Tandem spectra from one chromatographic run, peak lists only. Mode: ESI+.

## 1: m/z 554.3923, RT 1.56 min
mz 184.0733 intensity 43.90
mz 478.3304 intensity 4.64
mz 496.3378 intensity 100.00
mz 501.3964 intensity 2.49
mz 519.3995 intensity 3.34
mz 554.3906 intensity 11.74

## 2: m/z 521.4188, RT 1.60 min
mz 104.1072 intensity 14.40
mz 105.1128 intensity 4.13
mz 125.0031 intensity 4.29
mz 184.0735 intensity 63.57
mz 185.0784 intensity 17.36
mz 195.0336 intensity 8.65
mz 223.1740 intensity 3.44
mz 232.9816 intensity 4.33
mz 293.0133 intensity 3.26
mz 361.2755 intensity 3.93
mz 375.3700 intensity 5.75
mz 391.3627 intensity 11.42
mz 457.4028 intensity 3.74
mz 461.1920 intensity 8.82
mz 461.2588 intensity 3.75
mz 461.3097 intensity 3.41
mz 462.2531 intensity 12.41
mz 467.3947 intensity 3.43
mz 485.3960 intensity 4.78
mz 503.3378 intensity 20.02
mz 503.4064 intensity 29.29
mz 521.4176 intensity 100.00

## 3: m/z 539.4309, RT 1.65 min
mz 163.1479 intensity 3.38
mz 223.1635 intensity 4.18
mz 343.2766 intensity 6.60
mz 361.2858 intensity 3.58
mz 379.2902 intensity 5.26
mz 391.3561 intensity 10.78
mz 393.3796 intensity 4.04
mz 457.3952 intensity 5.34
mz 467.3832 intensity 3.96
mz 467.3957 intensity 3.91
mz 468.3932 intensity 7.88
mz 485.4030 intensity 3.76
mz 485.4344 intensity 3.93
mz 486.4029 intensity 4.21
mz 503.4082 intensity 34.79
mz 504.3941 intensity 5.72
mz 504.4185 intensity 20.98
mz 521.4213 intensity 100.00
mz 522.3853 intensity 3.49
mz 522.4133 intensity 5.41
mz 522.4341 intensity 12.98
mz 539.4311 intensity 39.75

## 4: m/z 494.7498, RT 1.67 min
mz 86.0991 intensity 6.07
mz 183.0387 intensity 4.43
mz 184.0841 intensity 39.92
mz 229.0003 intensity 47.71
mz 271.0441 intensity 21.53
mz 379.1200 intensity 12.73
mz 435.1768 intensity 95.51
mz 441.3479 intensity 13.73
mz 477.2165 intensity 100.00

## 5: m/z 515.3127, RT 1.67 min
mz 86.0982 intensity 1.51
mz 104.1080 intensity 14.66
mz 162.9481 intensity 2.90
mz 184.0733 intensity 2.49
mz 240.1039 intensity 1.55
mz 242.9087 intensity 1.75
mz 295.1886 intensity 2.25
mz 296.0506 intensity 1.93
mz 313.2697 intensity 4.50
mz 313.2844 intensity 1.55
mz 321.2325 intensity 2.13
mz 419.1880 intensity 3.84
mz 431.1844 intensity 3.43
mz 431.2069 intensity 2.98
mz 449.1879 intensity 1.59
mz 475.2216 intensity 2.18
mz 476.7732 intensity 2.18
mz 478.2647 intensity 4.41
mz 478.3268 intensity 19.47
mz 485.7754 intensity 6.59
mz 513.6688 intensity 1.70
mz 515.3150 intensity 100.00

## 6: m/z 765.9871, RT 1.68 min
mz 104.1066 intensity 4.77
mz 457.7664 intensity 2.71
mz 459.2518 intensity 41.11
mz 460.2716 intensity 4.07
mz 518.3192 intensity 100.00
mz 519.3113 intensity 13.33
mz 765.9872 intensity 30.32

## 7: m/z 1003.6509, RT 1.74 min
mz 459.2575 intensity 1.00
mz 496.3411 intensity 9.70
mz 497.3425 intensity 5.72
mz 498.3576 intensity 2.34
mz 499.3581 intensity 1.22
mz 518.3261 intensity 9.74
mz 519.3239 intensity 3.19
mz 523.3674 intensity 1.78
mz 534.2941 intensity 9.80
mz 535.2974 intensity 7.10
mz 544.3388 intensity 1.45
mz 568.3418 intensity 2.04
mz 569.3600 intensity 1.67
mz 615.4293 intensity 2.31
mz 615.4684 intensity 11.67
mz 749.2701 intensity 1.28
mz 809.4832 intensity 1.55
mz 943.5272 intensity 2.15
mz 991.6934 intensity 0.98
mz 992.6652 intensity 2.45
mz 992.7225 intensity 0.98
mz 1003.6613 intensity 100.00

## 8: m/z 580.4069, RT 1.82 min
mz 104.1067 intensity 2.30
mz 184.0727 intensity 15.58
mz 504.3456 intensity 7.21
mz 522.3553 intensity 100.00
mz 580.4082 intensity 12.17

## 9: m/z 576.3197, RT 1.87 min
mz 100.1124 intensity 14.10
mz 165.0309 intensity 4.53
mz 183.0413 intensity 13.87
mz 201.1092 intensity 5.00
mz 215.1287 intensity 8.40
mz 229.0013 intensity 39.99
mz 327.2565 intensity 8.31
mz 341.2684 intensity 22.31
mz 379.1125 intensity 10.53
mz 415.2346 intensity 6.41
mz 435.1696 intensity 100.00
mz 461.3650 intensity 4.32
mz 469.3040 intensity 5.73
mz 477.2138 intensity 92.33
mz 487.3241 intensity 8.33
mz 496.4063 intensity 5.33
mz 541.3606 intensity 4.98
mz 541.3834 intensity 8.34
mz 541.4070 intensity 5.86
mz 558.4584 intensity 15.76
mz 559.3826 intensity 23.95
mz 576.3231 intensity 88.96

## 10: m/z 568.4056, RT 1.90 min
mz 184.0733 intensity 42.36
mz 508.7172 intensity 2.08
mz 510.3546 intensity 100.00
mz 568.4122 intensity 14.93

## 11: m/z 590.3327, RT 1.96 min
mz 100.1128 intensity 5.75
mz 183.0436 intensity 6.89
mz 229.0023 intensity 23.60
mz 379.1086 intensity 6.76
mz 435.1694 intensity 100.00
mz 473.2624 intensity 2.29
mz 491.2334 intensity 19.45
mz 532.3304 intensity 4.94
mz 555.4378 intensity 4.09
mz 573.4365 intensity 2.11
mz 590.3321 intensity 62.55

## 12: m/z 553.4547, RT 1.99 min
mz 59.0637 intensity 19.59
mz 145.0687 intensity 1.53
mz 195.0421 intensity 3.85
mz 198.1577 intensity 1.34
mz 223.1722 intensity 1.43
mz 319.1960 intensity 2.27
mz 415.3127 intensity 1.94
mz 433.2937 intensity 1.32
mz 453.3128 intensity 4.06
mz 490.3975 intensity 2.11
mz 493.1658 intensity 1.41
mz 493.2786 intensity 1.18
mz 493.3031 intensity 4.24
mz 493.3276 intensity 3.77
mz 497.1101 intensity 2.84
mz 499.4351 intensity 2.84
mz 500.3682 intensity 2.85
mz 510.2928 intensity 2.87
mz 517.4688 intensity 2.89
mz 518.3810 intensity 1.45
mz 536.4052 intensity 15.22
mz 553.4594 intensity 100.00

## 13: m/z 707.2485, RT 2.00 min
mz 217.0181 intensity 5.25
mz 232.9832 intensity 2.21
mz 324.9081 intensity 2.79
mz 427.0114 intensity 50.54
mz 445.0244 intensity 7.88
mz 457.1514 intensity 90.82
mz 513.2147 intensity 43.24
mz 513.3684 intensity 2.34
mz 707.2474 intensity 100.00

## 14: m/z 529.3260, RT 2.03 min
mz 104.1080 intensity 10.86
mz 162.9489 intensity 4.24
mz 195.0343 intensity 1.87
mz 217.0154 intensity 1.97
mz 260.9192 intensity 2.25
mz 327.2948 intensity 3.73
mz 335.1254 intensity 6.74
mz 335.2221 intensity 10.14
mz 346.0180 intensity 1.44
mz 433.2106 intensity 3.97
mz 445.1764 intensity 1.63
mz 445.2017 intensity 2.61
mz 469.2627 intensity 1.67
mz 469.2751 intensity 4.46
mz 473.1262 intensity 40.75
mz 492.2602 intensity 2.40
mz 492.2743 intensity 1.72
mz 492.3478 intensity 15.89
mz 493.3015 intensity 1.37
mz 499.7885 intensity 2.82
mz 499.8053 intensity 1.84
mz 529.3293 intensity 100.00

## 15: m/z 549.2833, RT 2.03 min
mz 59.0625 intensity 100.00
mz 104.1074 intensity 20.69
mz 105.1102 intensity 4.76
mz 184.0731 intensity 44.50
mz 185.0752 intensity 7.11
mz 195.0374 intensity 7.23
mz 229.0021 intensity 6.61
mz 435.1697 intensity 17.85
mz 489.2344 intensity 11.84
mz 490.2428 intensity 54.62
mz 493.2126 intensity 4.51
mz 531.3605 intensity 21.24
mz 547.5465 intensity 6.00

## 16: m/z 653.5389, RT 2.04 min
mz 59.0634 intensity 12.84
mz 184.0683 intensity 2.93
mz 195.0358 intensity 1.16
mz 217.0142 intensity 2.24
mz 459.2532 intensity 3.56
mz 459.3460 intensity 5.34
mz 470.1630 intensity 1.44
mz 474.2773 intensity 1.20
mz 493.2841 intensity 2.33
mz 510.3645 intensity 3.63
mz 532.3365 intensity 5.62
mz 532.3692 intensity 4.21
mz 533.3347 intensity 5.43
mz 533.3624 intensity 3.07
mz 549.2993 intensity 9.27
mz 549.3290 intensity 5.12
mz 593.3304 intensity 2.16
mz 593.4312 intensity 1.62
mz 595.4269 intensity 3.64
mz 615.3480 intensity 1.65
mz 635.4876 intensity 8.51
mz 653.5443 intensity 100.00

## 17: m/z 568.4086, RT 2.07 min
mz 104.1076 intensity 2.66
mz 184.0730 intensity 14.15
mz 492.3438 intensity 7.11
mz 510.3539 intensity 100.00
mz 568.4051 intensity 11.39

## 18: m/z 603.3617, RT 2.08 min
mz 116.9666 intensity 8.67
mz 116.9835 intensity 2.92
mz 134.9763 intensity 3.03
mz 152.9894 intensity 2.09
mz 195.0359 intensity 100.00
mz 217.0186 intensity 2.24
mz 409.3235 intensity 12.65
mz 409.3391 intensity 6.35
mz 532.3235 intensity 2.34
mz 603.3533 intensity 34.74

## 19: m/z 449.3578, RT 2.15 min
mz 59.0633 intensity 5.30
mz 116.9690 intensity 12.07
mz 133.1009 intensity 6.19
mz 173.1336 intensity 3.46
mz 195.0362 intensity 15.14
mz 196.0310 intensity 3.07
mz 255.0015 intensity 12.24
mz 279.2231 intensity 5.12
mz 305.2269 intensity 5.55
mz 330.9416 intensity 6.97
mz 337.0225 intensity 4.42
mz 367.3353 intensity 5.87
mz 368.3411 intensity 3.36
mz 389.2014 intensity 28.49
mz 389.3296 intensity 6.05
mz 393.0912 intensity 7.81
mz 403.3594 intensity 54.30
mz 405.2953 intensity 6.17
mz 413.3347 intensity 23.36
mz 431.0138 intensity 3.41
mz 431.3567 intensity 64.36
mz 449.3629 intensity 100.00

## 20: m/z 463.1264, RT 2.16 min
mz 207.0312 intensity 21.18
mz 223.0640 intensity 32.98
mz 239.0167 intensity 20.36
mz 281.0509 intensity 100.00
mz 297.0860 intensity 22.70
mz 299.0651 intensity 16.07
mz 341.0200 intensity 14.30
mz 342.0137 intensity 14.33
mz 355.0704 intensity 27.74
mz 355.0853 intensity 10.21
mz 360.9890 intensity 11.77
mz 371.1009 intensity 11.94
mz 376.2660 intensity 9.01
mz 399.3306 intensity 21.66
mz 428.3124 intensity 12.83
mz 429.0962 intensity 25.67
mz 430.0951 intensity 32.93
mz 445.3555 intensity 11.44
mz 445.3677 intensity 37.58
mz 445.4333 intensity 9.80
mz 446.1161 intensity 23.71
mz 463.1277 intensity 23.33

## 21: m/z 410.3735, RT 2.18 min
mz 57.0701 intensity 1.20
mz 59.0631 intensity 42.55
mz 71.0891 intensity 2.87
mz 100.1151 intensity 1.43
mz 113.1321 intensity 1.88
mz 115.0743 intensity 1.37
mz 121.0282 intensity 1.77
mz 148.8883 intensity 1.25
mz 149.0233 intensity 56.35
mz 165.0940 intensity 1.64
mz 167.0336 intensity 5.52
mz 261.1470 intensity 5.17
mz 279.1629 intensity 4.36
mz 357.2624 intensity 2.42
mz 375.2584 intensity 1.19
mz 375.3005 intensity 2.68
mz 393.2253 intensity 16.08
mz 393.3141 intensity 1.52
mz 393.3437 intensity 2.44
mz 410.3740 intensity 100.00

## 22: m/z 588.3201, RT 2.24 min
mz 83.0876 intensity 1.35
mz 100.1130 intensity 17.83
mz 244.9980 intensity 1.44
mz 321.0287 intensity 1.77
mz 377.0904 intensity 5.18
mz 433.1516 intensity 38.79
mz 489.2158 intensity 1.31
mz 532.2563 intensity 1.35
mz 588.3198 intensity 100.00

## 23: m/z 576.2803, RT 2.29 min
mz 59.0626 intensity 3.50
mz 88.0763 intensity 15.76
mz 280.2308 intensity 4.58
mz 377.1000 intensity 6.57
mz 411.1866 intensity 6.34
mz 412.1744 intensity 7.93
mz 433.1236 intensity 4.88
mz 433.1505 intensity 32.37
mz 433.1743 intensity 4.88
mz 453.1754 intensity 8.04
mz 475.3055 intensity 4.26
mz 487.3094 intensity 3.45
mz 516.3275 intensity 9.76
mz 516.3614 intensity 4.44
mz 518.3870 intensity 6.23
mz 535.3451 intensity 4.52
mz 540.4469 intensity 3.93
mz 558.4605 intensity 13.84
mz 559.3730 intensity 6.46
mz 559.4482 intensity 7.70
mz 559.4697 intensity 6.16
mz 576.2853 intensity 100.00

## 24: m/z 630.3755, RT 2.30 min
mz 59.0633 intensity 31.60
mz 245.2382 intensity 31.05
mz 281.2492 intensity 22.16
mz 295.2274 intensity 52.97
mz 296.2448 intensity 37.90
mz 297.2472 intensity 44.30
mz 315.2516 intensity 27.37
mz 355.0797 intensity 45.66
mz 504.9758 intensity 34.64
mz 510.2382 intensity 44.77
mz 512.2166 intensity 19.94
mz 531.2823 intensity 62.59
mz 548.3560 intensity 30.94
mz 570.1606 intensity 36.81
mz 570.2958 intensity 73.63
mz 570.4070 intensity 21.04
mz 589.4081 intensity 26.73
mz 595.3890 intensity 26.86
mz 595.5142 intensity 64.49
mz 612.4293 intensity 43.59
mz 613.3620 intensity 100.00
mz 613.5004 intensity 98.23

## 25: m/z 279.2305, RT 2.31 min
mz 67.0558 intensity 2.33
mz 77.0423 intensity 2.05
mz 81.0716 intensity 2.05
mz 98.9761 intensity 100.00
mz 116.9846 intensity 2.70
mz 121.0276 intensity 2.46
mz 149.0235 intensity 58.89
mz 154.0828 intensity 2.02
mz 158.9978 intensity 65.97
mz 159.0327 intensity 42.01
mz 171.0332 intensity 6.23
mz 173.0480 intensity 7.57
mz 177.0051 intensity 4.77
mz 177.0420 intensity 5.09
mz 183.0395 intensity 3.85
mz 201.0456 intensity 69.54
mz 205.0864 intensity 3.02
mz 219.0150 intensity 2.54
mz 219.0537 intensity 16.73
mz 219.0932 intensity 8.67
mz 279.2327 intensity 11.10

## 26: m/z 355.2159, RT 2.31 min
mz 295.1949 intensity 100.00
mz 313.2051 intensity 17.13
mz 355.2177 intensity 13.01

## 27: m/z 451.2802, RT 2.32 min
mz 59.0630 intensity 44.63
mz 100.1136 intensity 4.90
mz 116.9719 intensity 6.08
mz 195.0448 intensity 13.66
mz 217.0162 intensity 5.40
mz 295.1969 intensity 34.03
mz 313.2105 intensity 11.25
mz 355.2469 intensity 9.68
mz 391.1249 intensity 14.51
mz 391.2272 intensity 4.35
mz 391.3012 intensity 5.80
mz 391.3375 intensity 8.71
mz 392.2817 intensity 12.11
mz 393.1585 intensity 4.36
mz 415.3501 intensity 19.93
mz 415.3661 intensity 13.45
mz 433.3484 intensity 5.09
mz 433.3610 intensity 9.42
mz 434.1552 intensity 21.40
mz 434.1967 intensity 4.59
mz 434.3173 intensity 4.59
mz 451.2776 intensity 100.00

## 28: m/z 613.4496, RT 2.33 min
mz 185.1148 intensity 2.29
mz 263.2382 intensity 2.06
mz 279.2328 intensity 5.48
mz 280.2357 intensity 6.49
mz 296.1962 intensity 2.38
mz 297.2007 intensity 2.13
mz 297.2389 intensity 2.56
mz 391.3546 intensity 4.56
mz 392.3607 intensity 11.18
mz 405.3705 intensity 2.53
mz 406.3773 intensity 7.45
mz 422.3770 intensity 2.13
mz 435.3426 intensity 3.26
mz 436.3492 intensity 9.26
mz 542.4651 intensity 5.76
mz 553.4374 intensity 5.14
mz 560.4723 intensity 43.77
mz 578.4865 intensity 100.00
mz 596.4978 intensity 50.39

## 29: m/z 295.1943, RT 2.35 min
mz 56.9690 intensity 0.86
mz 71.9543 intensity 1.33
mz 88.9348 intensity 1.13
mz 108.9973 intensity 0.70
mz 114.9507 intensity 1.28
mz 116.9684 intensity 9.43
mz 117.9730 intensity 1.14
mz 119.0205 intensity 0.83
mz 134.9860 intensity 0.67
mz 152.9841 intensity 0.89
mz 158.0563 intensity 0.72
mz 161.0973 intensity 0.73
mz 195.0363 intensity 16.75
mz 196.0391 intensity 5.12
mz 201.0433 intensity 0.95
mz 224.1097 intensity 0.57
mz 237.0829 intensity 13.02
mz 295.1933 intensity 100.00

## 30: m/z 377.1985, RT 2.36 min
mz 98.9736 intensity 1.44
mz 98.9817 intensity 2.40
mz 195.0316 intensity 10.80
mz 251.0474 intensity 3.06
mz 256.9651 intensity 58.25
mz 256.9854 intensity 5.81
mz 257.0225 intensity 2.33
mz 274.9644 intensity 2.40
mz 274.9867 intensity 4.01
mz 294.9521 intensity 2.49
mz 295.1986 intensity 21.30
mz 304.9008 intensity 1.69
mz 313.2160 intensity 8.01
mz 317.0169 intensity 3.32
mz 317.0328 intensity 2.58
mz 317.1895 intensity 27.00
mz 336.2180 intensity 2.66
mz 360.3140 intensity 3.67
mz 360.3376 intensity 2.75
mz 377.1964 intensity 100.00

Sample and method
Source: Homo sapiens
Run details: clinical group: treatment-resistant depression; material: blood plasma; treatment: electroconvulsive therapy; time: baseline before first ECT; method: QTOF positive mode
Data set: Metabolomics Workbench ST000775 - GNPS - Michigan Biomarkers for Refractory Depression (Bluebird) metabolomics pilot study
